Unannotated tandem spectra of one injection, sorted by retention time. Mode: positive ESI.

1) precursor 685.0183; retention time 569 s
<15%: [117.091	175.130	214.156	233.177	235.116	249.207	272.198	310.223	347.276	359.254	365.788	385.793	394.823	407.293	590.054	681.523]
>15%: [115.111	173.153	174.162	231.194	232.198	269.716	289.234	298.740	299.241	301.722	327.766	328.254	356.776	387.317	485.347	681.563	683.507	685.018]

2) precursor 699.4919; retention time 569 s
<15%: [115.113	173.155	231.195	696.922	697.515]
>15%: [696.009	696.512	697.012	699.490]

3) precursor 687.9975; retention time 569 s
<15%: [101.097	115.078	174.157	289.237	292.213	307.248	347.287	362.029	365.793	394.812	415.331	429.280	541.395	564.385	669.702	684.275	685.142	685.836]
>15%: [115.113	117.092	173.154	231.194	232.200	233.174	239.098	243.168	269.718	270.218	298.733	301.219	685.020	685.208	685.426	685.521	686.018	687.993]

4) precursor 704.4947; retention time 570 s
<15%: [117.090	123.076	141.113	177.111	227.199	239.240	258.239	294.248	307.274	309.281	329.822	356.722	367.253	538.014	561.488	572.439	617.399	695.460	698.311	700.489	701.303	701.495	702.814]
>15%: [115.112	695.995	704.498]

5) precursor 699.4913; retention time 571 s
<15%: [115.111	173.153	214.155	231.196	687.995]
>15%: [696.010	696.510	697.011	697.512	699.490]

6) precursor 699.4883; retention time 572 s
<15%: [115.111	173.153	214.156	243.179]
>15%: [696.009	696.511	697.013	697.513	699.492]

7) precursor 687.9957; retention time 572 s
<15%: [101.098	214.154	232.197	241.197	270.733	290.236	302.215	307.724	309.237	336.760	349.266	359.026	371.245	482.563	685.438	685.780]
>15%: [115.112	117.092	173.153	174.155	175.133	231.197	233.174	269.718	270.222	272.196	289.236	298.742	299.247	347.279	358.290	385.801	685.019	685.519	686.015	687.997]

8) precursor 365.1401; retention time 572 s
<15%: [107.087	107.963	112.895	115.075	158.963	164.080	320.857]
>15%: [365.136]

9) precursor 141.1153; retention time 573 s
<15%: [113.088	114.977	115.961	116.973	121.061]
>15%: [112.086	141.114]

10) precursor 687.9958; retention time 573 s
<15%: [100.029	116.117	133.091	175.131	232.202	234.175	243.179	270.217	289.241	291.216	301.217	315.205	327.760	328.264	330.241	355.074	357.293	365.172	414.828	425.336	443.848	519.391	562.894	569.432	684.332]
>15%: [115.114	117.091	173.155	231.192	233.176	269.716	298.739	685.020	685.515	686.019	687.995]

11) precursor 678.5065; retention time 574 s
<15%: [117.091	145.960	158.122	173.156	181.126	182.093	228.210	231.195	233.090	233.177	239.154	269.252	283.262	289.241	290.228	311.299	322.836	362.271	407.308	440.205	447.296	458.989	511.387	512.728	591.741	670.737	671.813	674.021	676.604]
>15%: [115.110	175.129	663.449	678.510]

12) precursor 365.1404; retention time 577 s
<15%: [123.086	158.970	363.263]
>15%: [365.135]

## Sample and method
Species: Homo sapiens
Instrument: maXis
Material: skin swab
Study: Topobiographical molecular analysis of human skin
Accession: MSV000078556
